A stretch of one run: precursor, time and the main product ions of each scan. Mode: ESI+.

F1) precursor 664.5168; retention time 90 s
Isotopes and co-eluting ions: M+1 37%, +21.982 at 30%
mz,intensity
53.0384,7
80.0498,16
90.0352,7
107.0622,32
108.0461,7
133.0914,3
135.0588,10
175.1686,3
184.0789,100
191.0772,3
223.9597,7
224.0775,3
244.0319,3
256.8323,3
259.2908,3
259.7980,3
270.3409,3
273.3068,3
277.2239,3
278.8291,3
299.0017,3
301.3001,3
335.9615,3
496.2810,7
523.4714,7
552.3509,16
608.4153,20
647.4446,7

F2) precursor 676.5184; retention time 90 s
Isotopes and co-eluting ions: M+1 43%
mz,intensity
86.0999,1
125.0014,1
184.0789,100
535.4978,2
664.5237,2
676.5145,32

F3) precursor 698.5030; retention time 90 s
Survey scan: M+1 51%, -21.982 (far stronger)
mz,intensity
172.8181,4
173.1082,4
177.9698,4
180.0815,4
184.0789,100
193.0228,4
194.1883,4
199.1885,4
204.8815,4
209.1947,4
216.8680,4
221.0960,7
225.0800,4
228.0011,4
231.7919,4
235.0427,4
248.0174,4
250.0977,4
264.1494,4
266.7253,4
295.1165,7
369.1348,7
528.0860,7
568.4762,7
639.4237,7
676.5365,22
680.5634,7
698.5019,30

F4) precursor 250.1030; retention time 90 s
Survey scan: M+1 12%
mz,intensity
59.0490,1
67.0195,3
97.0311,1
119.0377,2
136.0653,100

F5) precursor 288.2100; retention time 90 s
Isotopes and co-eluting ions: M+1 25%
mz,intensity
43.0562,52
55.0572,34
57.0701,52
58.9993,52
61.0297,52
67.0563,34
69.0691,52
70.0666,52
71.0879,34
76.0278,34
81.0742,34
83.0884,69
85.1015,34
87.0297,34
88.0778,87
90.0393,34
95.0862,69
97.1031,34
106.0874,87
116.0529,34
126.0297,18
127.0716,18
136.0637,100
184.2146,69
231.9035,34
242.2047,52
270.2558,34
281.7423,34

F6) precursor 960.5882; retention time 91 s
mz,intensity
136.0620,10
226.0702,10
286.9321,10
298.1036,100
298.7762,10
299.1066,10
318.7165,10
342.7084,5
345.0043,5
347.1796,5
352.1331,5
354.0874,5
355.8800,5
359.0632,5
362.6834,5
364.8680,5
374.1692,5
406.9432,10
530.8322,10
539.1896,10
675.8430,10
678.3920,10
686.9144,10
796.5469,10
900.5088,10
929.2692,10
939.1100,10
943.5641,10

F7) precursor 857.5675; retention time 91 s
mz,intensity
86.1001,5
146.9841,3
184.0811,100
185.0797,12
221.0712,3
231.8051,3
262.0662,5
262.7378,3
265.8656,3
274.2745,3
298.1085,3
306.0640,3
310.3099,3
326.9101,3
329.2979,3
348.3930,3
370.9276,3
374.0686,3
376.8271,3
674.5576,6
758.6031,5
759.5944,6
797.5349,6
798.5433,19
819.5090,5
839.6180,6
840.5467,5
854.9542,5

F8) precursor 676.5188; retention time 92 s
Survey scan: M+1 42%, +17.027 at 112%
mz,intensity
86.1002,1
125.0018,2
184.0795,100
535.4961,2
676.5201,42

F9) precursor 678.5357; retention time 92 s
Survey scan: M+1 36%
mz,intensity
86.0989,1
184.0795,100
678.5358,40

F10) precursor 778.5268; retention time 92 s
mz,intensity
86.0976,1
125.0018,1
184.0795,100
637.5471,2
678.5358,4

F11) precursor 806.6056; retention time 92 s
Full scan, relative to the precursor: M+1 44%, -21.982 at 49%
mz,intensity
86.0989,1
184.0795,45
778.5718,1
806.6028,100

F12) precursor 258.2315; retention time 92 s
mz,intensity
58.9930,2
61.0298,2
69.0692,2
70.0667,100
79.0673,2
81.0743,3
91.0558,2
95.0850,2
96.0839,2
104.1095,2
107.0218,2
109.1036,2
112.0534,3
117.0696,3
130.0660,1
132.0853,2
134.0273,2
143.0395,2
144.0852,41
154.0460,5
155.0401,2
157.0872,2
161.1111,2
168.9953,2
174.1254,2
178.0547,2
213.9891,2
241.0080,2

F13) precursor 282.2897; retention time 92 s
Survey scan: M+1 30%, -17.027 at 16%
mz,intensity
45.0335,40
57.0713,40
67.0564,40
69.0738,40
70.0690,40
81.0452,40
87.0430,40
91.0558,40
115.0786,40
123.0875,40
124.0874,40
129.8753,40
132.1693,21
133.0869,21
134.1038,40
136.0639,100
137.0542,21
139.1765,21
149.0995,60
152.0345,60
162.1170,21
163.0093,21
163.9455,21
164.9583,21
165.0847,40
212.9932,40
223.9835,60
264.2781,60

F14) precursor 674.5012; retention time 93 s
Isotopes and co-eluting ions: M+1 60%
mz,intensity
86.1001,2
89.0632,2
111.9239,2
172.0525,3
184.0793,100
185.1276,2
191.1009,2
197.9729,2
219.8569,2
243.8634,2
259.1601,2
263.7390,2
298.0941,2
311.2615,2
318.1875,2
322.9154,2
324.8148,2
324.9693,2
325.9124,2
363.9561,3
369.6703,2
375.0942,2
376.1483,2
386.7733,2
396.7761,2
515.3945,3
533.4747,7
601.8928,3

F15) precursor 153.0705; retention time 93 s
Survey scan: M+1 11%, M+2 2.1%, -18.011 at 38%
mz,intensity
44.0141,3
53.0395,3
63.0231,1
65.0394,9
66.0338,1
67.0426,1
80.0525,40
90.0354,3
92.0535,4
107.0625,100
108.0477,4
118.0340,1
135.0591,12

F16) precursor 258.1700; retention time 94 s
mz,intensity
45.9481,2
61.0298,2
68.0509,2
70.0666,100
80.0525,5
86.0102,2
91.0584,2
93.0716,2
100.1147,2
107.0625,30
108.0024,2
117.0726,2
119.0776,2
127.0574,2
128.0510,1
129.0661,1
129.9569,1
130.0691,2
135.0574,4
144.0850,59
154.0511,3
157.0818,2
159.1193,2
161.1181,2
168.9915,5
198.0778,2
207.0400,3
241.0951,2

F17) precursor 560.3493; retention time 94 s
mz,intensity
65.9835,31
78.9523,31
84.0379,31
89.0619,78
133.0949,47
142.8428,31
155.0768,31
177.1181,31
199.1076,31
200.8605,31
224.2484,31
231.2471,31
248.1573,31
248.2813,16
387.2959,47
388.3088,78
399.8446,31
409.4876,31
413.4302,31
461.5434,31
464.4071,31
499.2921,47
502.0877,31
522.8906,31
534.1956,31
543.3227,100
544.1452,31
560.3574,47

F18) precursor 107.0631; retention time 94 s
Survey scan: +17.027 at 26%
mz,intensity
41.0244,3
42.0397,3
43.0581,3
45.0353,3
45.9262,3
46.9529,3
50.0164,3
51.0253,13
53.0416,25
55.0197,13
61.0650,3
61.9766,3
63.0310,3
64.0178,3
65.0429,6
66.0418,3
67.0415,3
68.9898,3
77.0410,100
78.0508,6
79.0560,13
80.0488,26
81.0351,6
89.0381,3
91.0571,6
92.0401,6
100.1246,3
105.0465,10

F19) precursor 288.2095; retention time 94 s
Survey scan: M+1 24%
mz,intensity
55.0562,35
58.9962,35
67.0564,71
69.0703,53
83.0898,35
85.0679,35
88.0779,53
95.0932,35
106.0905,71
111.1181,35
113.9581,18
115.0273,18
116.0727,35
121.0890,18
123.0532,18
125.0348,18
127.8524,18
130.0724,18
133.1048,35
135.8295,18
137.0196,18
144.0649,18
147.1172,18
184.2091,89
226.2671,35
242.2051,100
245.1073,35
282.3516,35

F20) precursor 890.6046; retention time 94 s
mz,intensity
89.0606,9
101.1029,9
184.0775,100
185.0818,9
281.9173,9
322.2139,4
324.9518,4
327.2791,4
389.8948,9
395.2857,4
419.1365,4
419.3926,4
423.9234,4
427.1036,4
428.2109,4
430.2607,4
430.5085,4
433.7426,4
440.3029,4
444.6693,4
451.3951,4
453.8588,4
495.0152,9
678.5686,9
726.5402,9
796.7582,9
833.6152,9
835.6046,9

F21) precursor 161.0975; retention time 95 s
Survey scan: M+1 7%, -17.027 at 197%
mz,intensity
41.0397,5
56.0513,12
84.0470,100
116.0742,1
144.0683,2

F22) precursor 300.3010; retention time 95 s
mz,intensity
55.0562,2
56.0513,3
57.0702,4
60.0446,4
61.0123,2
63.0075,9
67.0530,2
69.0703,2
70.0690,2
71.0891,2
74.0593,2
75.0264,2
77.0237,3
81.0730,2
83.0873,6
84.0457,19
89.0606,2
93.1286,2
95.0905,2
97.0312,4
100.0810,2
119.0394,3
136.0655,100
137.0657,8
138.0712,10
252.2768,5
264.2780,3
282.2902,6

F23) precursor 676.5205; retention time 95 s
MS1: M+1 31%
mz,intensity
86.1015,2
184.0814,100
535.5025,1
676.5164,38

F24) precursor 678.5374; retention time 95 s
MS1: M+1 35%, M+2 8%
mz,intensity
86.0989,1
184.0795,100
678.5356,37

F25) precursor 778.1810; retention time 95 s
mz,intensity
86.0976,1
125.0033,1
184.0795,100
637.5505,2
678.5393,6

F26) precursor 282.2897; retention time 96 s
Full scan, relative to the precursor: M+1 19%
mz,intensity
41.0405,24
55.0551,100
56.0492,24
57.0691,48
58.0286,24
59.0512,48
67.0529,62
69.0691,62
73.0300,38
74.0616,38
81.0691,38
82.0668,38
83.0859,62
87.0455,48
93.0729,38
95.0862,38
97.1003,38
123.0889,38
124.0857,62
134.1019,48
136.0653,83
149.0992,38
151.0360,48
208.1393,38
223.9852,62
240.9792,38
252.2719,48
264.2822,48

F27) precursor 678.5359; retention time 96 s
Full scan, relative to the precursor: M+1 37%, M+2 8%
mz,intensity
86.0987,1
184.0792,100
678.5383,41

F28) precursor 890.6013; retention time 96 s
mz,intensity
184.0773,26
780.5874,100

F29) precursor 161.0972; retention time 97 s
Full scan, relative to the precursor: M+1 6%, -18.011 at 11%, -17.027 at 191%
mz,intensity
41.0388,5
56.0503,12
84.0469,100
116.0741,1
144.0682,1

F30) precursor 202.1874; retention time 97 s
mz,intensity
41.0388,5
43.0184,5
44.0514,8
45.0372,3
56.0524,3
57.0691,10
58.0672,6
59.0501,6
62.0617,40
67.0506,3
68.0509,3
72.0438,5
76.0254,3
81.0705,8
83.0898,3
84.0482,31
85.0665,14
86.0610,3
88.0765,3
99.0587,3
102.0945,100
109.0610,3
118.0707,3
120.0658,3
121.0673,3
123.1186,5
127.9954,3
202.1852,9

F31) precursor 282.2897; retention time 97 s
mz,intensity
55.0541,33
56.0534,33
57.0766,33
58.0661,33
67.0656,33
71.8888,33
73.0312,33
81.0705,67
83.0488,33
86.0597,67
87.0468,67
88.0475,33
93.0676,33
97.1073,33
100.0374,33
109.1050,33
117.0726,33
123.0781,33
124.0858,33
126.0756,33
132.0480,33
134.0760,33
136.0670,100
138.0711,33
146.0197,33
149.0942,33
149.8399,33
226.1528,67

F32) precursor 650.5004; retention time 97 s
mz,intensity
136.0703,4
145.1108,4
153.9535,4
173.0309,4
184.0793,100
185.0856,4
186.1962,4
197.1196,4
211.1470,4
211.8746,4
217.1024,4
218.8744,4
222.8175,4
226.0598,4
257.1460,4
259.2914,4
261.0073,4
276.1819,4
340.3063,4
342.1287,4
350.4240,4
360.0522,4
386.9033,4
394.8385,4
400.9948,4
408.3594,4
424.9741,4
618.6997,7

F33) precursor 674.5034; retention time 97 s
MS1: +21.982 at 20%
mz,intensity
141.1430,4
141.9054,4
143.9451,4
177.0770,4
184.0793,100
191.9236,4
197.7753,4
203.9476,8
213.8635,4
222.8301,4
225.1184,4
248.0267,4
289.7219,4
298.1039,8
354.6882,4
359.1780,4
361.2505,4
370.8034,8
374.1450,4
376.3773,4
421.9087,4
425.7509,4
441.4240,4
443.0051,4
460.3034,4
515.3945,8
533.4650,8
650.5464,12

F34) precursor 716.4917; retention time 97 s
mz,intensity
184.0793,77
311.2690,1
573.5012,2
573.7368,1
575.5291,100

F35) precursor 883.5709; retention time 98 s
mz,intensity
148.8335,8
184.0755,34
197.1690,8
197.9018,8
229.7663,4
243.8876,8
403.3114,4
403.7942,4
405.4621,8
425.3480,4
431.0420,4
434.1873,4
434.5329,4
434.9021,4
443.8929,4
444.5060,4
446.3183,4
449.7660,4
573.1681,8
575.5358,100
642.3852,8
701.5933,8
716.5585,35
727.5439,8
742.5483,8
785.6063,8
826.9006,8
865.5647,8

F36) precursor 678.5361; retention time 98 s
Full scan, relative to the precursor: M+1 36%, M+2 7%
mz,intensity
86.0975,1
184.0793,100
678.5350,38

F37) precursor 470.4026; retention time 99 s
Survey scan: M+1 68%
mz,intensity
54.9467,16
75.0884,16
79.9946,16
96.0232,16
101.0463,16
114.8735,16
116.9539,16
117.0756,16
125.0771,16
130.8685,16
143.8742,16
145.1074,16
148.0031,16
156.8634,16
180.9560,16
184.0831,16
184.9096,16
189.2325,16
227.1789,16
229.2106,16
249.2055,16
253.1992,16
255.2137,16
256.1215,16
258.8728,16
381.3228,79
399.3416,100
417.3484,32

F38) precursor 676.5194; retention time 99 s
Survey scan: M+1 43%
mz,intensity
86.0988,1
184.0793,100
676.5157,31

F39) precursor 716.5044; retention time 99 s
mz,intensity
184.0793,70
573.7534,1
575.5255,100
676.5120,3

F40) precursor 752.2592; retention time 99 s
mz,intensity
86.0988,4
184.0793,100
569.4795,2
575.5289,5
611.5333,15
693.4755,13
716.5658,1

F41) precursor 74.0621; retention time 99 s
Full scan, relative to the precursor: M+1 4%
mz,intensity
40.0206,1
41.0262,5
42.0351,53
43.0175,65
43.9302,1
44.0505,18
45.0353,19
45.9319,1
46.0654,8
47.7303,1
48.3312,1
50.3908,1
50.5296,1
51.3460,1
51.6143,1
52.6227,1
52.8871,1
53.0129,5
53.9998,6
56.0503,100
57.0352,76
58.0297,11
59.0393,11
60.0489,4
60.8301,2
68.0022,2
72.0462,2
74.0617,19

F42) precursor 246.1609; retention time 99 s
mz,intensity
44.0514,38
55.0541,49
56.0503,25
57.0713,38
58.9961,71
67.0564,62
69.0691,66
70.0690,25
71.0879,25
72.0843,38
76.0242,38
79.0547,38
81.0743,62
83.0885,25
86.1040,25
87.0259,62
97.1032,25
101.0464,25
104.0735,25
105.0018,25
106.0904,25
116.0575,25
129.1076,25
136.0703,62
142.1633,100
166.1625,25
187.0890,25
200.1561,38

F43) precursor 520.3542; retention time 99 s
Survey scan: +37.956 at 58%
mz,intensity
45.0334,22
77.9875,8
87.0469,12
89.0606,100
99.0447,8
133.0868,97
137.8466,8
167.2040,4
170.1463,8
171.7946,4
177.1200,44
183.2261,4
185.7841,4
219.1323,8
221.1508,8
227.7428,4
237.1399,4
239.1460,4
246.0939,4
248.1308,4
249.8316,4
250.2516,4
252.0981,4
261.1208,4
265.1765,8
464.3466,8
503.3293,20
520.3614,8

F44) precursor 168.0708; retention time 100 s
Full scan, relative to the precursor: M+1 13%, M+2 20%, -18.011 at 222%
mz,intensity
41.0397,3
42.0351,1
53.0385,4
54.0359,1
65.0394,5
67.0552,45
68.0498,1
77.0397,6
78.0347,1
79.0560,3
81.0388,1
93.0581,4
94.0681,100
95.0507,1
104.0563,1
105.0421,1
106.0672,15
122.0636,58
140.0765,1
148.0442,3
150.0619,84
168.0683,1

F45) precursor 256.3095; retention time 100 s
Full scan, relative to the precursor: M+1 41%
mz,intensity
41.0397,4
43.0553,7
44.0505,11
45.0372,4
53.0426,4
55.9609,4
57.0702,7
60.0827,38
65.0383,4
67.0564,11
69.0726,4
71.0832,4
88.0805,4
89.0645,7
94.0681,27
106.0730,4
110.9862,4
119.9457,4
122.0636,18
124.0466,4
144.0867,4
150.0585,24
151.0586,7
166.8952,3
177.1686,4
186.1156,4
228.0844,4
256.3083,100

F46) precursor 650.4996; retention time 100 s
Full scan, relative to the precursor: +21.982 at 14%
mz,intensity
91.0571,5
107.0450,3
138.9891,3
142.0059,3
152.9872,3
167.8807,3
184.0793,100
185.0817,5
200.9044,3
202.1673,3
207.0784,3
211.1776,3
212.0895,3
227.2362,3
245.2876,3
256.3061,8
322.1910,3
325.8262,3
329.1579,3
329.7828,5
360.7565,3
434.9783,3
438.3644,3
439.8634,3
441.0609,3
441.2970,3
444.7283,3
650.5035,30

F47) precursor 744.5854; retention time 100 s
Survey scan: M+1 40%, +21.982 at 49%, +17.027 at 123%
mz,intensity
86.0975,1
184.0793,91
603.5594,4
744.5833,100

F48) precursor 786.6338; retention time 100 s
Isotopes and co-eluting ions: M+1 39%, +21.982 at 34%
mz,intensity
86.0975,1
184.0793,53
185.0798,1
744.5910,1
786.6348,100

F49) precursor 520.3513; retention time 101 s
mz,intensity
45.0344,12
89.0620,70
102.0151,8
131.0810,8
133.0903,100
134.8797,4
177.1165,16
184.0815,4
185.0896,4
191.0972,4
198.0583,4
221.1552,8
223.8784,4
235.2654,4
242.7304,4
252.9650,4
265.1631,8
275.0717,4
281.0639,8
300.8769,4
309.2000,4
327.2208,8
353.2424,4
355.0355,4
356.3369,4
415.2702,8
485.3296,8
503.3299,12

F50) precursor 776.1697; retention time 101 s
mz,intensity
184.0796,35
185.0762,2
186.0814,3
593.4760,1
635.5263,3
717.4777,2
756.5855,100

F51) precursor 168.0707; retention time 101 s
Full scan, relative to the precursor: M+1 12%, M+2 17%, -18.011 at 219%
mz,intensity
41.0388,3
42.0360,1
53.0396,9
65.0406,5
67.0553,43
77.0410,5
78.0335,2
79.0561,6
81.0364,1
93.0568,4
94.0682,100
95.0508,1
106.0688,20
122.0638,58
123.0658,1
148.0426,3
150.0604,89

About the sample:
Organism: Homo sapiens
Instrument: ABI Sciex 6600 TripleTOF
Study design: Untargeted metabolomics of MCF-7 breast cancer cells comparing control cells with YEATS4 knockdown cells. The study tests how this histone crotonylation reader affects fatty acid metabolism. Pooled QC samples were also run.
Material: breast cancer cells
Genotype: wild type
Strain: MCF-7
This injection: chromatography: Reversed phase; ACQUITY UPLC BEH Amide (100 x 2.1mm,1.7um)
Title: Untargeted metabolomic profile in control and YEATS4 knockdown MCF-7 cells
